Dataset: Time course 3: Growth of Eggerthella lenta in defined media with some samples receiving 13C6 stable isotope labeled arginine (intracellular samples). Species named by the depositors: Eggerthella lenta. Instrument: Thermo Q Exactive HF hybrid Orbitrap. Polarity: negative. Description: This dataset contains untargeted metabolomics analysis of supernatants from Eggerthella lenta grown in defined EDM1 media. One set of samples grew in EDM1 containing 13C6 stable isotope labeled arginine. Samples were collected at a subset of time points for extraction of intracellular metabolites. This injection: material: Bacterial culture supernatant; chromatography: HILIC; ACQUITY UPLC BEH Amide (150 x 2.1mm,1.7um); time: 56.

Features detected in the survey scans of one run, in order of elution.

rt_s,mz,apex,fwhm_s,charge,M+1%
253,298.6846,1.4e5,7,-,-
253,375.6052,1.3e5,5,-,-
253,333.6533,1.0e5,7,-,-
253,389.6691,1.0e5,7,-,-
253,343.7216,1.0e5,8,-,-
253,391.6670,9.5e4,7,-,-
253,254.7342,8.3e4,9,1,16
253,373.6074,8.1e4,5,-,-
253,377.6033,7.1e4,6,-,-
253,226.8473,6.4e4,10,-,-
253,327.6600,5.9e4,7,-,-
253,295.7368,5.8e4,7,-,-
253,311.7984,5.7e4,10,-,-
253,289.7030,5.3e4,8,-,-
253,260.7680,5.3e4,8,-,-
253,187.8153,4.6e4,13,-,-
253,214.8207,4.2e4,14,-,-
253,297.7345,3.9e4,7,-,-
253,251.7870,3.6e4,10,-,-
253,361.7807,3.5e4,11,-,-
253,146.9063,3.4e4,13,-,-
253,262.7659,3.3e4,8,-,-
253,393.6648,3.0e4,6,-,-
253,249.7896,3.0e4,10,-,-
253,231.7651,2.5e4,7,-,-
253,180.8594,2.4e4,6,-,-
253,339.6866,2.3e4,6,-,-
253,293.7391,2.2e4,7,-,-
253,207.8470,2.1e4,8,-,-
253,312.7272,2.0e4,7,-,-
253,357.7461,2.0e4,5,-,-
253,379.6013,1.9e4,5,-,-
253,148.9042,1.8e4,10,-,-
253,341.6844,1.8e4,6,-,-
253,205.9011,1.8e4,5,-,-
253,253.7844,1.8e4,10,-,-
253,143.9125,1.7e4,10,-,-
253,328.7556,1.7e4,8,-,-
253,180.8271,1.7e4,5,-,-
253,233.7631,1.7e4,6,-,-
253,335.6508,1.6e4,6,-,-
253,268.7772,1.5e4,13,-,-
253,106.0695,1.4e4,5,-,-
253,328.7887,1.4e4,11,-,-
253,321.8273,1.4e4,10,-,-
253,141.9145,1.4e4,8,-,-
253,111.0089,1.3e4,15,-,-
253,314.7248,1.3e4,7,-,-
253,292.6910,1.6e5,7,-,-
253,272.9442,9.3e4,8,-,-
253,270.9463,7.7e4,8,-,-
253,126.9224,5.9e4,8,-,-
253,387.6713,4.1e4,6,-,-
253,273.7650,3.8e4,9,-,-
253,355.7483,3.7e4,8,-,-
253,349.7143,3.2e4,9,-,-
253,405.7308,3.1e4,7,-,-
253,258.7701,2.8e4,8,-,-
253,182.8250,2.6e4,8,-,-
253,353.7504,2.5e4,8,-,-
253,371.6096,2.5e4,6,-,-
253,210.7838,2.5e4,12,-,-
253,182.8574,2.3e4,10,-,-
253,387.7667,2.2e4,8,-,-
253,281.7549,2.2e4,7,-,-
253,69.4401,1.3e4,7,-,-
254,263.7953,1.6e4,10,-,-
254,369.8122,1.3e4,10,-,-
255,226.7612,8.3e4,12,-,-
255,243.8374,7.0e4,12,-,-
255,241.8395,6.9e4,11,-,-
255,309.8008,5.4e4,10,-,-
255,212.8367,3.5e4,8,-,-
255,185.8175,3.3e4,13,-,-
255,311.8251,2.7e4,12,-,-
255,232.8453,1.3e4,7,-,-
255,229.8153,5.8e4,13,-,-
255,256.8345,4.0e4,11,-,-
255,309.8272,2.9e4,11,-,-
255,214.8346,2.7e4,11,-,-
255,257.8326,2.2e4,13,-,-
255,142.8564,1.7e4,10,-,-
255,261.8278,1.6e4,12,-,-
255,173.0092,1.3e4,15,-,-
255,192.9329,1.3e4,7,-,-
256,118.0510,1.1e5,9,-,-
256,305.0129,4.3e4,14,-,-
256,226.9966,2.1e4,16,-,-
256,251.0596,1.6e4,17,-,-
256,144.8544,1.6e4,14,-,-
256,212.0634,1.3e4,7,-,-
257,329.1909,5.3e4,22,1,26
257,90.9878,5.3e4,23,-,-
257,197.8082,2.3e4,18,-,-
257,182.8107,2.1e4,12,-,-
257,112.9809,1.9e4,7,-,-
258,176.8175,1.6e5,10,-,-
258,180.8130,1.2e5,10,-,-
258,254.0157,1.1e5,14,1,10
258,190.9179,1.6e4,10,-,-
258,194.0824,1.7e4,28,-,-
261,348.8596,1.6e4,47,-,-
261,360.8815,1.3e4,22,-,-
262,447.1350,5.4e4,6,1,24
262,190.8799,2.7e4,25,-,-
262,212.0198,2.0e4,31,-,-
262,112.9810,1.6e4,13,-,-
263,85.9997,1.1e5,170,-,-
263,130.0510,9.2e4,16,-,-
263,62.9854,1.3e4,51,-,-
263,149.9369,1.3e4,55,-,-
263,106.0095,1.3e4,117,-,-
264,140.9862,5.0e4,10,-,-
264,282.8414,1.8e4,19,-,-
264,200.0390,1.3e4,9,-,-
264,241.8287,1.4e4,7,-,-
265,366.8577,3.7e4,37,1,20
265,242.8999,3.2e4,41,-,-
265,216.8846,1.5e4,10,-,-
265,231.8711,1.4e4,58,-,-
266,265.8775,7.4e4,62,-,-
266,61.9971,4.3e4,14,-,-
266,324.8466,1.5e4,58,-,-
266,241.9663,1.5e4,7,-,-
266,222.8301,1.3e4,18,-,-
266,206.1552,1.3e4,18,-,-
267,212.0167,2.0e4,6,-,-
267,89.9258,1.8e4,47,-,-
267,190.9187,1.6e4,18,-,-
267,187.8888,1.4e4,91,-,-
267,184.8899,1.4e4,60,-,-
267,218.8764,3.3e4,58,-,-
267,213.9169,2.7e4,31,-,-
267,166.8918,1.9e4,58,-,-
267,241.9695,1.7e4,16,-,-
267,150.9345,1.7e4,22,-,-
267,190.9385,1.4e4,14,-,-
267,231.9963,1.3e4,17,-,-
268,112.9888,3.8e4,7,-,-
268,91.0003,1.9e4,6,-,-
268,146.9729,1.7e4,7,-,-
268,136.8946,1.4e4,27,-,-
268,149.9133,1.4e4,41,-,-
269,239.9037,1.2e5,53,-,-
269,214.9403,2.7e4,6,-,-
269,190.9790,2.5e4,6,-,-
269,214.8682,2.0e4,75,-,-
269,212.1341,1.8e4,6,-,-
269,157.8720,1.3e4,24,-,-
270,112.9809,1.5e4,8,-,-
271,146.9415,1.6e4,7,-,-
273,100.9045,1.5e4,20,-,-
273,171.0664,1.2e5,7,1,9
273,61.9796,4.6e4,9,-,-
273,103.9202,4.3e4,28,-,-
273,214.8238,3.1e4,9,-,-
273,112.9642,2.9e4,10,-,-
273,190.8817,2.8e4,21,-,-
273,294.8967,2.6e4,28,-,-
273,241.8316,1.8e4,16,-,-
273,146.9699,1.6e4,35,-,-
273,143.0351,1.3e4,11,-,-
274,90.9883,5.4e4,4,-,-
274,217.8780,2.5e4,52,-,-
275,127.0765,1.7e4,7,-,-
275,118.0299,1.3e4,52,-,-
276,228.9047,4.0e4,52,-,-
276,190.9760,3.0e4,19,-,-
276,188.8948,2.9e4,57,-,-
276,241.9672,1.7e4,16,-,-
276,90.9998,2.0e4,13,-,-
276,190.9208,1.4e4,14,-,-
277,298.0784,2.9e4,5,-,-
277,241.8277,1.4e4,26,-,-
277,210.8843,1.4e4,31,-,-
278,235.0825,1.0e5,6,1,12
278,326.0369,2.5e4,45,-,-
278,193.9269,1.7e4,7,-,-
278,188.8878,1.5e4,48,-,-
279,61.9875,3.5e4,10,-,-
279,199.0283,1.7e4,7,-,-
279,354.0320,1.4e4,39,-,-
279,203.9369,1.4e4,36,-,-
280,292.8965,8.2e4,46,-,-
280,159.8869,4.2e4,56,-,-
280,180.9191,4.1e4,45,-,-
280,209.9190,4.0e4,60,-,-
280,247.8926,3.6e4,49,-,-
280,267.8746,2.5e4,28,-,-
280,355.8500,2.3e4,18,-,-
280,315.1753,1.3e4,16,-,-
281,240.9024,1.3e5,49,-,-
281,195.9061,1.3e5,46,-,-
281,130.0510,1.1e5,16,-,-
281,226.9093,9.0e4,59,-,-
281,186.8978,8.6e4,73,-,-
281,213.8835,8.3e4,73,-,-
281,170.8842,7.7e4,60,-,-
281,275.9062,4.1e4,107,-,-
281,182.9195,3.5e4,39,-,-
281,185.0127,2.8e4,7,-,-
281,161.8848,2.7e4,40,-,-
281,244.8971,2.5e4,33,-,-
281,190.8886,2.1e4,67,-,-
281,370.8395,2.1e4,8,-,-
281,60.4752,1.4e4,51,-,-
281,356.8293,1.3e4,13,-,-
281,189.8659,1.3e4,6,-,-
282,115.9208,1.2e5,40,-,-
282,388.8420,3.4e4,73,-,-
282,151.0071,2.5e4,6,-,-
282,124.8912,2.4e4,58,-,-
282,100.9051,1.4e4,25,-,-
282,163.9289,6.5e4,84,-,-
282,146.9439,1.3e4,16,-,-
283,140.9861,5.6e4,3,-,-
283,184.9150,1.3e4,56,-,-
284,163.9137,2.1e4,58,-,-
284,211.9148,1.8e4,30,-,-
284,219.9301,1.8e4,39,-,-
285,146.9416,1.4e4,10,-,-
285,122.8941,7.5e4,78,-,-
285,140.9861,5.3e4,3,-,-
285,307.8563,5.1e4,78,-,-
285,155.8742,2.0e4,77,-,-
285,340.8551,2.0e4,43,-,-
285,104.9281,1.8e4,25,-,-
285,190.9183,1.8e4,10,-,-
285,128.0718,1.6e4,22,-,-
285,137.9052,1.3e4,55,-,-
286,212.8849,1.6e5,69,-,-
286,338.8594,5.1e4,58,-,-
286,191.9286,3.2e4,101,-,-
286,179.1247,1.7e4,61,-,-
286,484.7907,1.5e4,28,-,-
286,289.0681,1.3e4,4,-,-
287,189.9317,1.9e5,83,-,-
287,103.9202,3.8e4,39,-,-
287,275.8800,3.2e4,85,-,-
287,306.0581,3.1e4,4,-,-
287,148.9390,3.0e4,50,-,-
287,307.0616,2.4e4,4,-,-
287,102.9336,1.8e4,39,-,-
287,243.0625,1.8e4,4,-,-
287,352.8532,1.8e4,13,-,-
289,144.9434,9.8e4,81,-,-
289,215.8808,7.6e4,75,1,21
289,260.9165,1.8e4,28,-,-
289,212.0635,1.4e4,41,-,-
289,241.9699,1.4e4,8,-,-
290,336.8591,1.2e5,78,-,-
290,222.9137,2.5e4,42,-,-
290,146.9059,2.2e4,31,-,-
290,100.9535,2.2e4,30,-,-
290,404.8469,1.6e4,40,-,-
290,91.0082,1.6e4,8,-,-
290,178.9161,1.6e4,48,-,-
290,117.0558,1.3e4,39,-,-
290,89.0245,1.8e5,6,-,-
290,312.0953,1.8e5,5,1,30
290,183.8982,3.2e4,70,-,-
290,185.8960,1.9e4,69,-,-
290,285.1265,1.4e4,5,-,-
290,241.9670,1.3e4,6,-,-
291,329.0854,6.2e4,5,1,30
291,140.9862,6.0e4,7,-,-
291,190.9771,3.0e4,32,-,-
291,146.9714,2.5e4,35,-,-
291,113.0077,2.4e4,29,-,-
291,302.0664,1.9e4,4,-,-
291,352.8818,1.3e4,10,-,-
292,145.9418,1.2e5,82,-,-
292,359.1253,2.2e4,4,-,-
292,101.9520,2.0e4,60,-,-
292,192.9328,1.6e4,3,-,-
293,214.9378,3.0e4,50,-,-
293,186.9342,1.2e4,5,-,-
294,135.0107,7.1e4,49,-,-
294,212.1296,1.8e4,15,-,-
295,205.9235,1.7e4,89,-,-
296,223.9122,2.3e4,48,-,-
296,263.9199,2.1e4,42,-,-
296,190.9179,1.6e4,9,-,-
297,130.0510,1.3e5,16,-,-
297,334.8640,2.1e4,61,-,-
297,146.9064,1.9e4,41,-,-
297,118.0510,1.5e5,49,-,-
297,90.9884,5.0e4,6,-,-
297,91.0203,5.0e4,8,-,-
297,91.0003,2.1e4,16,-,-
297,192.9330,1.7e4,49,-,-
297,189.8118,1.4e4,21,-,-
298,89.0245,1.7e5,5,-,-
298,150.9163,1.3e4,44,-,-
299,140.9862,5.7e4,17,-,-
299,98.9069,4.1e4,133,-,-
299,87.9254,2.0e4,71,-,-
299,353.8491,3.1e4,77,-,-
299,328.8289,1.3e4,37,-,-
300,138.9876,1.4e4,84,-,-
301,403.8319,2.3e4,87,-,-
302,212.1328,2.5e4,25,-,-
303,390.8382,1.4e4,43,-,-
303,186.8643,3.1e4,78,-,-
303,143.0544,1.6e4,36,-,-
304,162.0232,1.6e4,36,-,-
304,125.8991,1.3e4,60,-,-
305,189.8086,1.6e4,10,-,-
305,75.0088,5.3e4,8,-,-
305,123.9020,4.4e4,100,-,-
305,103.0038,3.8e4,6,-,-
305,194.1035,2.4e4,5,-,-
305,187.8119,2.1e4,17,-,-
305,248.9340,1.9e4,6,-,-
305,189.9074,1.8e4,17,-,-
305,176.9493,1.7e4,6,-,-
305,337.8620,1.5e4,38,-,-
305,282.9147,1.5e4,6,-,-
305,255.8957,1.3e4,7,-,-
306,187.9084,2.9e4,33,-,-
306,214.8195,1.8e4,8,-,-
306,216.8841,1.5e4,9,-,-
308,153.9001,7.0e4,109,-,-
308,335.8623,2.3e4,54,-,-
308,205.8400,2.1e4,12,-,-
308,357.8265,1.5e4,63,-,-
308,199.8870,9.5e4,117,-,-
308,87.0089,6.3e4,16,-,-
308,236.1142,2.1e4,4,-,-
308,482.7902,2.0e4,64,-,-
309,90.9882,5.2e4,5,-,-
310,61.9795,3.9e4,5,-,-
310,172.9914,3.6e4,4,-,-
310,190.8793,2.6e4,60,-,-
310,190.9386,1.3e4,5,-,-
311,189.8104,1.9e4,28,-,-
311,297.8275,1.9e4,59,-,-
311,187.8512,1.8e4,52,-,-
311,189.8483,1.3e4,4,-,-
312,130.0510,1.6e5,15,-,-
312,146.9415,1.7e4,25,-,-
312,326.8304,4.0e4,37,-,-
312,91.0073,2.1e4,3,-,-
312,146.9721,2.0e4,33,-,-
312,173.1045,1.6e4,67,-,-
313,91.0200,5.3e4,10,-,-
313,187.9095,2.9e4,10,-,-
313,192.9110,2.4e4,74,-,-
313,190.9781,2.2e4,34,-,-
313,214.9398,2.1e4,11,-,-
313,187.8534,1.5e4,10,-,-
314,90.9868,2.9e4,5,-,-
314,163.9083,1.3e4,52,-,-
314,130.0510,1.4e5,3,-,-
314,206.9219,2.2e4,65,-,-
315,128.9597,4.6e4,178,-,-
315,190.9181,1.6e4,5,-,-
315,271.9217,1.5e4,19,-,-
315,274.1124,1.4e4,12,-,-
315,100.9051,1.4e4,8,-,-
315,136.8946,1.4e4,38,-,-
315,162.9400,1.3e4,13,-,-
316,116.9959,1.3e4,52,-,-
316,190.9388,1.3e4,13,-,-
317,140.9862,5.4e4,9,-,-
317,385.8454,2.2e4,58,-,-
318,61.9976,3.8e4,10,-,-
319,195.8947,2.0e4,53,-,-
319,124.8913,1.8e4,7,-,-
320,354.0320,1.3e4,54,-,-
320,111.0201,1.2e5,3,-,-
320,61.9796,4.2e4,8,-,-
321,124.9840,3.4e4,14,-,-
321,170.9970,3.1e4,5,-,-
322,130.0510,1.7e5,8,-,-
322,203.1039,3.4e4,54,-,-
323,116.9286,1.9e5,8,-,-
323,118.0511,1.7e5,13,-,-
323,89.0245,1.5e5,12,-,-
323,212.0178,2.2e4,60,-,-
323,212.0635,1.5e4,14,-,-
323,190.9177,1.3e4,7,-,-
325,85.9997,8.1e4,42,-,-
326,118.0510,1.5e5,4,-,-
326,130.0510,1.5e5,4,-,-
326,124.9840,3.3e4,7,-,-
326,214.8201,1.5e4,14,-,-
327,236.9010,1.9e4,40,-,-
327,214.9366,1.7e4,18,-,-
327,179.9030,1.7e4,35,-,-
327,118.0299,1.3e4,69,-,-
328,343.8206,1.4e4,69,-,-
329,486.7670,2.1e4,98,-,-
329,176.0388,3.2e4,49,-,-
330,130.0510,1.5e5,9,-,-
330,116.0718,1.2e5,156,-,-
330,141.0307,3.1e4,53,-,-
330,155.8972,2.5e4,70,-,-
330,161.0457,2.5e4,64,-,-
330,151.0262,2.2e4,4,-,-
